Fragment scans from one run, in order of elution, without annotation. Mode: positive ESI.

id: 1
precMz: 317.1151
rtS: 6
MZ: [59.060, 88.110, 98.975, 123.119, 128.954, 142.089, 214.949, 214.968, 256.964, 257.032, 257.245, 257.968, 264.230, 272.210, 282.206, 282.246, 298.951, 299.026, 300.143, 300.181, 300.263, 317.115]
ab: [24, 26, 41, 14, 15, 13, 12, 13, 356, 11, 22, 14, 11, 17, 32, 33, 26, 19, 16, 20, 25, 999]

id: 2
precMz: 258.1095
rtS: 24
MZ: [60.080, 86.099, 93.942, 98.982, 98.991, 104.108, 109.920, 124.996, 157.023, 158.037, 166.063, 167.958, 173.126, 176.038, 176.079, 181.959, 184.074, 184.090, 200.067, 223.075, 223.161, 223.193, 240.153, 240.178]
ab: [142, 339, 679, 182, 61, 999, 255, 740, 458, 230, 157, 158, 160, 768, 364, 329, 159, 165, 86, 137, 182, 364, 189, 283]

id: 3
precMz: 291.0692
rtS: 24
MZ: [94.932, 109.918, 111.918, 112.904, 114.892, 116.890, 118.893, 136.939, 159.029, 192.015, 192.828, 192.907, 192.972, 192.987, 192.998, 193.011, 193.037, 207.989, 208.964, 208.996, 209.006, 209.019]
ab: [313, 358, 33, 66, 855, 999, 152, 467, 634, 365, 474, 345, 539, 129, 65, 280, 172, 224, 179, 179, 135, 90]

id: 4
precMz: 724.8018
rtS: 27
MZ: [136.940, 234.916, 332.893, 430.873, 528.848, 626.826, 724.804]
ab: [97, 456, 782, 250, 770, 999, 582]

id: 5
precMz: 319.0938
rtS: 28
MZ: [94.930, 122.924, 136.940, 138.938, 160.900, 176.873, 176.935, 218.944, 220.901, 220.942, 221.037, 234.916, 236.916, 274.909, 319.098]
ab: [61, 56, 456, 449, 17, 15, 15, 118, 82, 279, 18, 92, 135, 89, 999]

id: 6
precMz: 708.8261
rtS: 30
MZ: [136.939, 176.876, 218.943, 234.917, 236.899, 316.919, 332.901, 414.895, 423.032, 425.022, 425.133, 426.157, 427.124, 427.143, 429.137, 430.873, 438.988, 450.809, 453.170, 483.137, 512.862, 512.886, 528.845, 544.938, 550.810, 608.915, 610.751, 610.813, 610.853, 610.991, 611.076, 648.722, 648.799, 648.894, 648.987]
ab: [39, 119, 85, 182, 34, 199, 312, 190, 68, 57, 427, 45, 91, 74, 51, 131, 34, 47, 999, 60, 257, 146, 120, 38, 64, 81, 41, 41, 570, 108, 52, 84, 91, 126, 133]

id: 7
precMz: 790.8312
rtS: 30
MZ: [387.182, 404.202, 605.550, 610.839]
ab: [130, 67, 999, 40]

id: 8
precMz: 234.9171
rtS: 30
MZ: [136.940, 234.915]
ab: [999, 301]

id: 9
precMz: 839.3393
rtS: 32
MZ: [425.136, 453.167, 839.341]
ab: [504, 999, 120]

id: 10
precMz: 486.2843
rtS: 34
MZ: [71.063, 72.064, 83.087, 89.058, 100.112, 105.068, 119.087, 121.066, 129.062, 133.085, 177.113, 187.168, 221.145, 231.196, 239.159, 267.122, 272.093, 281.137, 369.154, 371.218, 371.237, 381.273, 387.179, 415.214, 426.131, 426.159, 441.212, 451.358, 469.119, 469.328, 469.350, 486.282]
ab: [76, 17, 21, 30, 133, 20, 18, 14, 20, 22, 38, 14, 8, 24, 5, 14, 9, 6, 13, 10, 15, 14, 24, 7, 32, 29, 17, 6, 11, 92, 57, 999]

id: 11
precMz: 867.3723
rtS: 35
MZ: [451.729, 453.166, 454.058, 454.395, 454.725, 454.883, 867.370]
ab: [38, 999, 53, 72, 38, 65, 138]

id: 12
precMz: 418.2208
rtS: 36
MZ: [117.069, 119.084, 120.089, 121.067, 121.092, 122.096, 133.066, 134.067, 135.079, 136.080, 136.091, 137.084, 283.144, 383.201, 383.222, 383.324, 400.205, 401.203, 401.257, 401.335, 418.217]
ab: [12, 336, 312, 10, 99, 22, 18, 13, 40, 14, 11, 14, 12, 12, 22, 23, 14, 61, 29, 19, 999]

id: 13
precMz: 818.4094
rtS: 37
MZ: [119.085, 281.137, 387.181, 404.206, 415.211, 432.238, 818.411]
ab: [92, 53, 285, 190, 999, 600, 310]

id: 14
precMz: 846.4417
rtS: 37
MZ: [119.085, 135.080, 281.138, 295.118, 397.201, 415.211, 432.237, 846.440]
ab: [138, 57, 138, 45, 51, 999, 603, 213]

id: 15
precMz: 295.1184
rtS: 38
MZ: [97.028, 105.069, 127.040, 133.064, 133.098, 137.098, 149.024, 151.075, 162.101, 165.083, 204.108, 231.213, 247.098, 249.222, 259.207, 277.109, 277.216, 295.120]
ab: [37, 116, 39, 999, 34, 31, 122, 84, 57, 37, 34, 52, 36, 81, 37, 63, 663, 961]

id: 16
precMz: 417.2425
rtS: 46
MZ: [107.086, 119.086, 120.089, 121.092, 135.080, 136.084, 137.086, 282.142, 283.144, 399.210]
ab: [31, 999, 663, 178, 130, 88, 34, 35, 52, 31]

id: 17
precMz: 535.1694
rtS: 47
MZ: [437.193, 453.167, 475.151, 535.167]
ab: [93, 999, 124, 284]

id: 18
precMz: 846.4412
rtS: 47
MZ: [119.086, 135.080, 281.138, 415.210, 432.238, 846.442]
ab: [106, 32, 97, 999, 333, 169]

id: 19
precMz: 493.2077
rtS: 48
MZ: [165.032, 331.130, 339.030, 377.093, 387.193, 395.100, 433.153, 448.205, 451.166, 493.214]
ab: [40, 248, 32, 137, 107, 238, 150, 36, 999, 808]

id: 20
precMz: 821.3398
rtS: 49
MZ: [407.142, 407.178, 437.195, 453.168]
ab: [128, 121, 174, 999]

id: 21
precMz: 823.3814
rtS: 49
MZ: [409.172, 437.193, 453.166, 455.169, 823.380]
ab: [268, 999, 68, 74, 746]

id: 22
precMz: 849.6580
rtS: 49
MZ: [119.086, 415.212, 416.214, 417.215, 418.221, 432.237, 433.240, 434.242, 435.162, 435.250, 437.193, 453.168]
ab: [51, 149, 314, 376, 140, 50, 96, 96, 999, 39, 368, 107]

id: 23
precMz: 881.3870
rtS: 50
MZ: [453.166, 467.183, 881.386]
ab: [168, 999, 274]

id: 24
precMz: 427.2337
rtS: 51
MZ: [59.063, 283.184, 284.180, 344.978, 369.177, 409.250, 410.320, 427.235]
ab: [206, 8, 16, 7, 11, 12, 20, 999]

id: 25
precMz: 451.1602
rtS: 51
MZ: [83.052, 117.011, 119.085, 147.021, 165.028, 175.015, 227.047, 231.078, 275.071, 313.123, 321.025, 331.133, 337.120, 339.029, 339.043, 369.182, 377.093, 387.194, 395.104, 410.167, 433.154, 434.188, 451.163]
ab: [7, 9, 5, 8, 10, 33, 9, 9, 15, 12, 13, 120, 8, 6, 7, 8, 56, 59, 140, 6, 61, 23, 999]

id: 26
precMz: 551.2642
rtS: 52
MZ: [59.063, 136.939, 137.070, 453.168, 491.127, 549.508, 551.264]
ab: [46, 23, 17, 456, 210, 14, 999]

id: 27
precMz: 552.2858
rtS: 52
MZ: [331.129, 377.093, 387.191, 395.103, 433.157, 451.165, 454.172, 492.118, 492.134, 496.225]
ab: [122, 65, 95, 164, 124, 999, 221, 56, 58, 118]

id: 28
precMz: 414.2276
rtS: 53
MZ: [107.085, 119.086, 129.054, 133.064, 135.080, 159.117, 199.113, 207.102, 217.121, 247.131, 263.128, 397.202, 414.230]
ab: [45, 781, 41, 73, 173, 34, 39, 38, 36, 39, 316, 999, 625]

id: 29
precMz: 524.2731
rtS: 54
MZ: [331.131, 377.093, 387.192, 395.103, 433.154, 451.165, 507.228]
ab: [102, 43, 81, 155, 70, 999, 84]

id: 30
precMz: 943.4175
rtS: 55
MZ: [437.195, 473.143, 529.208, 943.411]
ab: [99, 691, 999, 804]

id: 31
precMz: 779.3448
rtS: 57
MZ: [365.136, 381.108, 437.195, 606.552, 779.343]
ab: [674, 48, 999, 38, 474]

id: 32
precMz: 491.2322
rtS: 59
MZ: [59.062, 119.085, 377.327, 409.166, 416.181, 429.141, 432.234, 474.222, 491.229]
ab: [109, 6, 6, 22, 8, 6, 6, 16, 999]

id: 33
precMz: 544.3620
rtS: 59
MZ: [88.113, 102.128, 119.084, 230.243, 232.256, 266.168, 457.289, 457.301, 471.109, 484.138, 544.362]
ab: [184, 10, 8, 13, 7, 6, 12, 6, 6, 6, 999]

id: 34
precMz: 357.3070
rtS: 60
MZ: [59.062, 67.052, 88.114, 102.124, 109.105, 119.087, 133.060, 142.089, 171.112, 172.120, 186.135, 189.121, 227.048, 228.046, 228.059, 250.183, 256.960, 275.165, 283.103, 283.115, 283.161, 284.118, 296.949, 297.983, 322.245, 339.222, 340.175, 340.355]
ab: [999, 61, 84, 32, 33, 144, 37, 38, 138, 83, 58, 44, 127, 168, 32, 67, 127, 70, 53, 107, 71, 106, 73, 37, 57, 175, 453, 234]

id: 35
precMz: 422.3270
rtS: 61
MZ: [60.084, 81.072, 85.028, 144.101, 175.018, 227.043, 243.217, 293.030, 349.098, 405.157, 422.326]
ab: [7, 5, 31, 8, 12, 5, 6, 15, 112, 115, 999]

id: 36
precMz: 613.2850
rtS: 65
MZ: [301.143, 335.124, 596.165]
ab: [149, 999, 40]

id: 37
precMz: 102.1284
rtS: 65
MZ: [60.047, 60.083, 102.127]
ab: [999, 112, 509]

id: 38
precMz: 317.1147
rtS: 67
MZ: [71.087, 81.071, 83.085, 95.087, 109.101, 141.128, 142.131, 175.144, 213.242, 235.240, 236.246, 246.230, 254.256, 256.964, 263.233, 264.240, 281.250, 282.249, 299.259, 300.262, 317.115]
ab: [16, 18, 12, 17, 11, 13, 12, 14, 16, 16, 15, 49, 11, 54, 12, 73, 57, 361, 33, 234, 999]

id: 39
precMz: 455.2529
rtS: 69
MZ: [59.063, 283.282, 314.245, 395.164, 455.253]
ab: [384, 12, 41, 12, 999]

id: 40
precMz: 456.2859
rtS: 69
MZ: [59.063, 60.067, 88.113, 98.099, 156.138, 263.126, 397.201, 398.258, 456.285]
ab: [51, 6, 38, 10, 141, 15, 17, 8, 999]

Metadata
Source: Mus musculus
Treatment: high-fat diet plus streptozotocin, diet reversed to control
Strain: C57BL/6
Time: 24 weeks of age
Material: sciatic nerve
Data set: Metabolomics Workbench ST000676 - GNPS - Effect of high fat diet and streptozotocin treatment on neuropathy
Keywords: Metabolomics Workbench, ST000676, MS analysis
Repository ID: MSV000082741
